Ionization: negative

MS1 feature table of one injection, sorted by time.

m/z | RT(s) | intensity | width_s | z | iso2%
142.884 | 890 | 1.9e1 | 12 | - | -
262.810 | 891 | 1.8e1 | 8 | - | -
241.862 | 891 | 1.3e1 | 9 | - | -
126.904 | 892 | 2.0e1 | 7 | - | -
679.393 | 892 | 1.2e1 | 13 | - | -
182.932 | 892 | 1.2e1 | 12 | - | -
158.934 | 893 | 2.9e1 | 21 | - | -
114.930 | 893 | 1.4e1 | 24 | - | -
738.503 | 894 | 1.6e1 | 7 | - | -
202.886 | 895 | 1.4e1 | 31 | - | -
176.851 | 896 | 2.5e1 | 22 | - | -
178.845 | 896 | 1.8e1 | 4 | - | -
178.939 | 897 | 2.9e1 | 29 | - | -
144.921 | 898 | 2.1e1 | 17 | - | -
261.812 | 898 | 1.6e1 | 4 | - | -
485.277 | 899 | 2.4e1 | 7 | - | -
244.855 | 900 | 2.9e1 | 18 | - | -
256.815 | 900 | 2.0e1 | 16 | - | -
181.891 | 900 | 1.3e1 | 8 | - | -
274.780 | 900 | 1.0e1 | 5 | - | -
144.918 | 901 | 3.2e1 | 29 | - | -
320.752 | 903 | 2.1e1 | 9 | - | -
475.151 | 903 | 1.3e1 | 11 | - | -
425.247 | 904 | 1.0e1 | 9 | - | -
485.266 | 905 | 2.5e1 | 7 | - | -
246.854 | 906 | 1.8e1 | 6 | - | -
148.896 | 906 | 1.3e1 | 10 | - | -
101.966 | 906 | 1.1e1 | 19 | - | -
276.778 | 906 | 1.0e1 | 7 | - | -
234.863 | 907 | 2.9e1 | 9 | - | -
187.885 | 907 | 1.5e1 | 6 | - | -
326.177 | 907 | 1.4e1 | 17 | - | -
222.851 | 908 | 1.5e1 | 23 | - | -
144.888 | 909 | 3.3e1 | 14 | - | -
713.167 | 909 | 3.2e1 | 14 | - | -
239.862 | 909 | 2.5e1 | 11 | - | -
260.806 | 909 | 2.4e1 | 7 | - | -
145.896 | 909 | 2.1e1 | 15 | - | -
237.865 | 910 | 2.3e1 | 15 | - | -
259.813 | 912 | 2.8e1 | 4 | - | -
485.272 | 913 | 3.0e1 | 10 | - | -
713.153 | 914 | 3.3e1 | 7 | - | -
261.811 | 914 | 2.1e1 | 10 | - | -
114.931 | 915 | 3.0e1 | 49 | - | -
234.867 | 915 | 2.5e1 | 5 | - | -
322.777 | 915 | 2.2e1 | 18 | - | -
706.444 | 915 | 1.8e1 | 18 | - | -
169.871 | 915 | 1.6e1 | 12 | - | -
262.810 | 917 | 3.2e1 | 23 | - | -
239.863 | 917 | 2.3e1 | 6 | - | -
243.817 | 917 | 1.9e1 | 12 | - | -
216.848 | 918 | 2.8e1 | 9 | - | -
125.927 | 918 | 1.4e1 | 22 | - | -
637.126 | 919 | 1.2e1 | 10 | - | -
198.894 | 920 | 2.7e1 | 22 | - | -
118.924 | 921 | 3.1e1 | 98 | - | -
485.279 | 923 | 3.2e1 | 9 | - | -
142.889 | 923 | 2.7e1 | 31 | - | -
243.812 | 923 | 1.6e1 | 6 | - | -
143.895 | 924 | 3.4e1 | 65 | - | -
236.861 | 924 | 2.2e1 | 5 | - | -
244.854 | 924 | 2.0e1 | 18 | - | -
167.879 | 924 | 1.7e1 | 16 | - | -
927.217 | 925 | 1.7e1 | 9 | - | -
180.935 | 926 | 1.8e1 | 9 | - | -
145.896 | 928 | 1.9e1 | 7 | - | -
169.871 | 928 | 1.9e1 | 11 | - | -
236.866 | 930 | 2.5e1 | 4 | - | -
714.162 | 930 | 2.4e1 | 10 | - | -
140.894 | 930 | 2.3e1 | 31 | - | -
477.151 | 930 | 1.8e1 | 7 | - | -
244.817 | 932 | 1.2e1 | 14 | - | -
216.852 | 933 | 2.4e1 | 7 | - | -
505.134 | 933 | 1.2e1 | 8 | - | -
715.184 | 935 | 1.3e1 | 6 | - | -
298.804 | 935 | 1.1e1 | 10 | - | -
262.814 | 936 | 2.8e1 | 10 | - | -
927.242 | 936 | 2.1e1 | 10 | - | -
201.847 | 936 | 1.4e1 | 12 | - | -
216.845 | 937 | 2.7e1 | 13 | - | -
239.859 | 937 | 2.5e1 | 9 | - | -
278.982 | 937 | 2.3e1 | 17 | - | -
475.147 | 937 | 2.1e1 | 17 | - | -
485.266 | 940 | 2.7e1 | 5 | - | -
116.183 | 940 | 1.2e1 | 16 | - | -
501.113 | 940 | 1.1e1 | 5 | - | -
237.862 | 941 | 3.0e1 | 15 | - | -
174.857 | 941 | 2.3e1 | 16 | - | -
264.816 | 941 | 1.7e1 | 8 | - | -
706.427 | 941 | 1.4e1 | 8 | - | -
102.930 | 942 | 1.4e1 | 6 | - | -
234.863 | 943 | 2.0e1 | 6 | - | -
926.219 | 944 | 3.0e1 | 34 | - | -
763.565 | 944 | 1.6e1 | 5 | - | -
188.880 | 944 | 1.0e1 | 9 | - | -
577.068 | 945 | 1.9e1 | 5 | - | -
144.888 | 946 | 2.7e1 | 7 | - | -
255.227 | 946 | 2.4e1 | 6 | - | -
613.379 | 947 | 3.0e1 | 8 | - | -
198.889 | 947 | 1.7e1 | 11 | - | -
293.171 | 947 | 1.7e1 | 18 | - | -
148.898 | 947 | 1.4e1 | 18 | - | -
1001.251 | 947 | 1.2e1 | 15 | - | -
361.735 | 947 | 9.1e0 | 8 | - | -
125.926 | 948 | 1.9e1 | 20 | - | -
637.141 | 948 | 1.4e1 | 5 | - | -
706.437 | 949 | 1.7e1 | 8 | - | -
239.865 | 950 | 1.8e1 | 12 | - | -
187.880 | 950 | 1.1e1 | 11 | - | -
178.840 | 951 | 2.8e1 | 29 | - | -
237.866 | 953 | 2.2e1 | 11 | - | -
102.933 | 953 | 2.0e1 | 8 | - | -
362.709 | 954 | 1.9e1 | 4 | - | -
132.915 | 954 | 1.7e1 | 8 | - | -
238.864 | 955 | 3.1e1 | 6 | - | -
176.849 | 955 | 2.9e1 | 19 | - | -
805.605 | 955 | 2.4e1 | 5 | - | -
268.773 | 955 | 1.8e1 | 8 | - | -
198.895 | 955 | 1.1e1 | 9 | - | -
240.866 | 956 | 3.2e1 | 20 | - | -
219.977 | 956 | 1.6e1 | 17 | - | -
216.845 | 957 | 3.4e1 | 10 | - | -
637.148 | 957 | 1.5e1 | 19 | - | -
593.140 | 957 | 1.4e1 | 13 | - | -
258.977 | 958 | 1.8e1 | 13 | - | -
256.816 | 958 | 1.8e1 | 7 | - | -
174.862 | 958 | 1.3e1 | 6 | - | -
158.889 | 959 | 3.1e1 | 17 | - | -
144.883 | 959 | 2.4e1 | 14 | - | -
274.784 | 959 | 1.3e1 | 28 | - | -
278.978 | 960 | 2.9e1 | 20 | - | -
136.889 | 960 | 2.8e1 | 48 | - | -
927.231 | 960 | 1.4e1 | 5 | - | -
171.870 | 960 | 8.1e0 | 6 | - | -
176.841 | 961 | 2.1e1 | 30 | - | -
135.895 | 961 | 1.3e1 | 21 | - | -
319.776 | 961 | 9.1e0 | 10 | - | -
216.851 | 962 | 2.7e1 | 8 | - | -
169.872 | 962 | 2.1e1 | 14 | - | -
167.875 | 962 | 1.8e1 | 15 | - | -
322.782 | 962 | 1.1e1 | 11 | - | -
126.905 | 963 | 2.4e1 | 13 | - | -
245.817 | 963 | 9.1e0 | 7 | - | -
258.981 | 965 | 2.1e1 | 9 | - | -
318.974 | 965 | 8.5e0 | 10 | - | -
268.775 | 966 | 1.8e1 | 10 | - | -
190.882 | 966 | 1.4e1 | 13 | - | -
486.286 | 967 | 1.2e1 | 9 | - | -
261.801 | 967 | 9.0e0 | 10 | - | -
102.930 | 969 | 1.8e1 | 8 | - | -
167.871 | 970 | 1.2e1 | 13 | - | -
717.560 | 970 | 9.1e0 | 11 | - | -
116.094 | 970 | 8.1e0 | 15 | - | -
384.701 | 971 | 1.9e1 | 9 | - | -
245.809 | 971 | 1.1e1 | 8 | - | -
218.821 | 972 | 3.5e1 | 23 | - | -
219.979 | 972 | 1.9e1 | 13 | - | -
284.779 | 972 | 1.7e1 | 14 | - | -
1002.264 | 972 | 1.1e1 | 12 | - | -
517.116 | 972 | 8.1e0 | 6 | - | -
486.270 | 973 | 9.1e0 | 11 | - | -
118.926 | 974 | 2.9e1 | 17 | - | -
308.751 | 974 | 1.5e1 | 13 | - | -
222.839 | 974 | 1.4e1 | 10 | - | -
180.844 | 975 | 2.6e1 | 21 | - | -
244.806 | 975 | 1.3e1 | 8 | - | -
382.711 | 975 | 1.3e1 | 12 | - | -
197.848 | 975 | 1.3e1 | 19 | - | -
763.555 | 975 | 1.2e1 | 6 | - | -
216.848 | 976 | 3.2e1 | 16 | - | -
178.840 | 976 | 2.5e1 | 14 | - | -
234.866 | 976 | 1.6e1 | 5 | - | -
169.984 | 976 | 1.4e1 | 7 | - | -
190.884 | 976 | 1.2e1 | 13 | - | -
759.600 | 976 | 1.0e1 | 9 | - | -
668.496 | 976 | 6.1e0 | 6 | - | -
116.184 | 977 | 2.7e1 | 46 | - | -
239.862 | 977 | 1.2e1 | 13 | - | -
187.881 | 977 | 5.1e0 | 11 | - | -
764.560 | 978 | 1.4e1 | 6 | - | -
143.896 | 978 | 1.2e1 | 26 | - | -
130.987 | 978 | 9.1e0 | 8 | - | -
243.810 | 980 | 1.1e1 | 6 | - | -
140.899 | 980 | 9.1e0 | 10 | - | -
691.521 | 981 | 2.0e1 | 16 | - | -
483.617 | 981 | 8.5e0 | 9 | - | -
278.978 | 982 | 3.2e1 | 8 | - | -
144.918 | 982 | 2.2e1 | 14 | - | -
645.515 | 982 | 8.1e0 | 9 | - | -
220.814 | 983 | 1.5e1 | 7 | - | -
242.860 | 983 | 1.1e1 | 10 | - | -
278.770 | 983 | 1.0e1 | 7 | - | -
708.612 | 983 | 4.1e0 | 9 | - | -
714.168 | 984 | 2.9e1 | 8 | - | -
146.895 | 984 | 1.8e1 | 13 | - | -
197.852 | 984 | 1.5e1 | 19 | - | -
174.852 | 984 | 9.8e0 | 7 | - | -
238.865 | 985 | 1.2e1 | 8 | - | -
790.199 | 986 | 9.1e0 | 9 | - | -
805.606 | 987 | 3.2e1 | 35 | - | -
485.268 | 987 | 2.5e1 | 8 | - | -
714.156 | 987 | 2.4e1 | 23 | - | -
202.849 | 987 | 1.9e1 | 8 | - | -
236.815 | 987 | 1.9e1 | 7 | - | -
222.835 | 987 | 1.8e1 | 11 | - | -
167.875 | 987 | 1.6e1 | 6 | - | -
135.898 | 987 | 1.4e1 | 16 | - | -
283.767 | 987 | 1.2e1 | 11 | - | -
150.884 | 987 | 5.7e0 | 8 | - | -
397.216 | 988 | 3.1e1 | 31 | - | -
384.704 | 988 | 2.8e1 | 8 | - | -
176.844 | 988 | 1.7e1 | 5 | - | -
243.815 | 988 | 1.4e1 | 14 | - | -
270.770 | 988 | 1.2e1 | 6 | - | -
1003.245 | 988 | 1.2e1 | 8 | - | -
140.895 | 988 | 1.0e1 | 13 | - | -
219.981 | 989 | 2.4e1 | 7 | - | -
118.923 | 989 | 2.3e1 | 19 | - | -
198.859 | 989 | 2.2e1 | 27 | - | -
185.857 | 989 | 1.6e1 | 7 | - | -
380.707 | 989 | 1.2e1 | 12 | - | -
143.890 | 989 | 6.5e0 | 7 | - | -
130.990 | 990 | 1.7e1 | 17 | - | -
789.200 | 990 | 1.6e1 | 17 | - | -
236.812 | 991 | 2.4e1 | 22 | - | -
178.836 | 991 | 2.1e1 | 11 | - | -
180.838 | 991 | 1.5e1 | 26 | - | -
244.818 | 991 | 1.3e1 | 10 | - | -
140.895 | 991 | 1.0e1 | 13 | - | -
637.140 | 992 | 1.3e1 | 8 | - | -
126.904 | 993 | 2.8e1 | 43 | - | -
160.891 | 993 | 2.6e1 | 10 | - | -
218.819 | 993 | 2.4e1 | 9 | - | -
169.980 | 993 | 1.6e1 | 17 | - | -
259.809 | 993 | 1.2e1 | 7 | - | -
256.812 | 993 | 8.8e0 | 8 | - | -
382.701 | 993 | 8.7e0 | 8 | - | -
485.273 | 994 | 1.8e1 | 10 | - | -
715.166 | 994 | 1.4e1 | 14 | - | -
695.521 | 994 | 1.2e1 | 12 | - | -
368.965 | 994 | 1.0e1 | 5 | - | -
322.708 | 994 | 7.1e0 | 6 | - | -
159.890 | 995 | 2.5e1 | 30 | - | -
714.178 | 995 | 2.0e1 | 14 | - | -
270.772 | 995 | 1.6e1 | 7 | - | -
142.885 | 996 | 1.5e1 | 11 | - | -
385.699 | 997 | 1.7e1 | 6 | - | -
486.267 | 997 | 1.1e1 | 8 | - | -
144.876 | 998 | 1.5e1 | 11 | - | -
518.952 | 998 | 9.1e0 | 9 | - | -
240.824 | 999 | 6.1e0 | 8 | - | -
132.921 | 1000 | 2.1e1 | 68 | - | -
216.847 | 1000 | 1.9e1 | 6 | - | -
381.705 | 1000 | 1.6e1 | 17 | - | -
169.982 | 1001 | 1.9e1 | 15 | - | -
764.550 | 1001 | 1.2e1 | 7 | - | -
259.806 | 1001 | 9.1e0 | 6 | - | -
478.984 | 1001 | 8.8e0 | 12 | - | -
116.095 | 1002 | 9.1e0 | 8 | - | -
126.900 | 1003 | 2.4e1 | 11 | - | -
160.888 | 1003 | 2.3e1 | 18 | - | -
169.870 | 1003 | 1.8e1 | 19 | - | -
242.868 | 1003 | 4.1e0 | 7 | - | -
384.698 | 1004 | 2.5e1 | 7 | - | -
144.922 | 1004 | 2.2e1 | 41 | - | -
246.819 | 1004 | 8.1e0 | 17 | - | -
164.890 | 1005 | 1.2e1 | 16 | - | -
696.544 | 1005 | 6.1e0 | 8 | - | -
144.883 | 1006 | 1.9e1 | 7 | - | -
805.188 | 1006 | 1.5e1 | 5 | - | -
185.859 | 1006 | 1.4e1 | 8 | - | -
179.008 | 1006 | 1.3e1 | 6 | - | -
167.874 | 1006 | 9.8e0 | 7 | - | -
691.522 | 1007 | 3.2e1 | 8 | - | -
639.479 | 1007 | 1.6e1 | 9 | - | -
135.895 | 1007 | 1.2e1 | 13 | - | -
167.869 | 1007 | 1.0e1 | 23 | - | -
503.124 | 1007 | 8.3e0 | 10 | - | -
202.856 | 1008 | 1.7e1 | 26 | - | -
125.924 | 1008 | 1.1e1 | 29 | - | -
655.398 | 1008 | 9.8e0 | 11 | - | -
791.201 | 1008 | 6.8e0 | 7 | - | -
807.613 | 1009 | 1.7e1 | 10 | - | -
593.137 | 1009 | 1.0e1 | 9 | - | -
168.985 | 1009 | 8.1e0 | 15 | - | -
234.817 | 1010 | 1.5e1 | 5 | - | -
761.583 | 1010 | 9.1e0 | 10 | - | -
805.170 | 1010 | 8.7e0 | 5 | - | -
143.896 | 1010 | 8.4e0 | 11 | - | -
121.026 | 1010 | 5.1e0 | 11 | - | -
258.977 | 1011 | 2.9e1 | 12 | - | -
102.930 | 1011 | 2.6e1 | 19 | - | -
325.184 | 1011 | 2.4e1 | 10 | - | -
134.890 | 1012 | 2.5e1 | 14 | - | -
469.261 | 1012 | 6.1e0 | 6 | - | -
339.194 | 1013 | 6.1e0 | 8 | - | -
169.982 | 1014 | 1.8e1 | 9 | - | -
517.106 | 1014 | 1.0e1 | 11 | - | -
125.928 | 1014 | 6.9e0 | 8 | - | -
383.701 | 1015 | 3.3e1 | 15 | - | -
144.883 | 1015 | 2.3e1 | 16 | - | -
132.920 | 1015 | 2.0e1 | 18 | - | -
156.889 | 1016 | 1.9e1 | 61 | - | -
268.771 | 1016 | 1.0e1 | 9 | - | -
691.513 | 1017 | 2.9e1 | 9 | - | -
439.370 | 1018 | 1.4e1 | 8 | - | -
667.501 | 1018 | 8.7e0 | 7 | - | -
116.856 | 1018 | 5.1e0 | 8 | - | -
833.192 | 1018 | 5.1e0 | 11 | - | -
440.977 | 1018 | 3.8e0 | 7 | - | -
294.174 | 1019 | 2.8e1 | 24 | - | -
176.843 | 1019 | 1.7e1 | 17 | - | -
715.173 | 1019 | 1.7e1 | 9 | - | -
791.188 | 1019 | 9.1e0 | 7 | - | -
184.863 | 1020 | 3.2e1 | 8 | - | -
160.889 | 1020 | 1.9e1 | 22 | - | -
161.887 | 1020 | 1.7e1 | 9 | - | -
198.858 | 1021 | 1.7e1 | 11 | - | -
265.139 | 1021 | 1.3e1 | 4 | - | -
222.837 | 1021 | 1.2e1 | 19 | - | -
185.856 | 1021 | 1.1e1 | 14 | - | -
714.173 | 1022 | 2.2e1 | 8 | - | -
653.485 | 1022 | 1.5e1 | 7 | - | -
164.891 | 1022 | 1.4e1 | 12 | - | -
486.265 | 1022 | 9.1e0 | 7 | - | -
397.216 | 1023 | 1.4e1 | 9 | - | -
130.986 | 1023 | 1.3e1 | 12 | - | -
681.517 | 1023 | 1.2e1 | 8 | - | -
418.993 | 1023 | 1.1e1 | 8 | - | -
295.169 | 1023 | 1.1e1 | 6 | - | -
593.154 | 1023 | 9.1e0 | 9 | - | -
692.532 | 1025 | 2.3e1 | 18 | - | -
696.525 | 1025 | 1.2e1 | 9 | - | -
301.790 | 1025 | 7.7e0 | 7 | - | -
171.871 | 1025 | 6.9e0 | 7 | - | -
219.978 | 1026 | 3.1e1 | 57 | - | -
368.970 | 1026 | 1.8e1 | 17 | - | -
318.978 | 1026 | 1.7e1 | 9 | - | -
218.815 | 1026 | 1.7e1 | 9 | - | -
202.852 | 1026 | 1.2e1 | 7 | - | -
191.938 | 1026 | 5.1e0 | 8 | - | -
1001.239 | 1027 | 1.5e1 | 12 | - | -
478.994 | 1027 | 8.3e0 | 9 | - | -
383.706 | 1028 | 2.3e1 | 8 | - | -
216.849 | 1028 | 1.8e1 | 20 | - | -
132.917 | 1028 | 1.7e1 | 11 | - | -
146.959 | 1028 | 1.4e1 | 7 | - | -
791.198 | 1028 | 8.1e0 | 7 | - | -
246.809 | 1028 | 6.3e0 | 8 | - | -
751.553 | 1028 | 6.1e0 | 8 | - | -
807.601 | 1030 | 2.6e1 | 5 | - | -
425.086 | 1030 | 1.8e1 | 9 | - | -
116.185 | 1030 | 1.8e1 | 26 | - | -
169.984 | 1030 | 1.7e1 | 16 | - | -
198.860 | 1030 | 1.6e1 | 19 | - | -
653.472 | 1030 | 1.4e1 | 6 | - | -
920.710 | 1030 | 6.4e0 | 14 | - | -
133.013 | 1030 | 5.1e0 | 10 | - | -
126.905 | 1031 | 2.6e1 | 16 | - | -
717.547 | 1031 | 2.1e1 | 11 | - | -
118.925 | 1031 | 1.9e1 | 47 | - | -
135.896 | 1031 | 1.1e1 | 21 | - | -
789.189 | 1032 | 2.4e1 | 8 | - | -
136.890 | 1032 | 1.3e1 | 22 | - | -
228.844 | 1032 | 1.1e1 | 7 | - | -
128.033 | 1032 | 5.8e0 | 6 | - | -
485.271 | 1033 | 3.2e1 | 20 | - | -
100.964 | 1033 | 1.7e1 | 17 | - | -
114.928 | 1033 | 1.2e1 | 13 | - | -
751.480 | 1034 | 8.1e0 | 5 | - | -
717.560 | 1035 | 1.6e1 | 6 | - | -
759.606 | 1036 | 3.2e1 | 22 | - | -
383.697 | 1036 | 1.6e1 | 7 | - | -
159.891 | 1036 | 1.4e1 | 6 | - | -
178.838 | 1037 | 2.7e1 | 47 | - | -
234.817 | 1037 | 1.5e1 | 13 | - | -
167.876 | 1037 | 1.4e1 | 5 | - | -
222.833 | 1037 | 1.2e1 | 8 | - | -
682.513 | 1037 | 1.1e1 | 10 | - | -
202.856 | 1037 | 9.4e0 | 21 | - | -
518.131 | 1037 | 5.1e0 | 6 | - | -
318.980 | 1038 | 1.3e1 | 5 | - | -
448.993 | 1038 | 8.1e0 | 8 | - | -
113.985 | 1038 | 7.1e0 | 6 | - | -
185.859 | 1039 | 7.0e0 | 7 | - | -
418.994 | 1040 | 1.7e1 | 7 | - | -
486.267 | 1040 | 1.3e1 | 5 | - | -
125.928 | 1040 | 8.1e0 | 12 | - | -
807.616 | 1041 | 3.4e1 | 5 | - | -
144.882 | 1041 | 1.7e1 | 5 | - | -
268.776 | 1041 | 1.5e1 | 10 | - | -
668.499 | 1042 | 1.2e1 | 10 | - | -
164.893 | 1042 | 1.2e1 | 8 | - | -
693.509 | 1042 | 1.0e1 | 17 | - | -
764.562 | 1043 | 2.8e1 | 40 | - | -
425.093 | 1044 | 2.0e1 | 15 | - | -
156.892 | 1044 | 1.1e1 | 13 | - | -
791.203 | 1044 | 1.0e1 | 14 | - | -
667.504 | 1045 | 2.7e1 | 5 | - | -
169.874 | 1045 | 1.8e1 | 17 | - | -
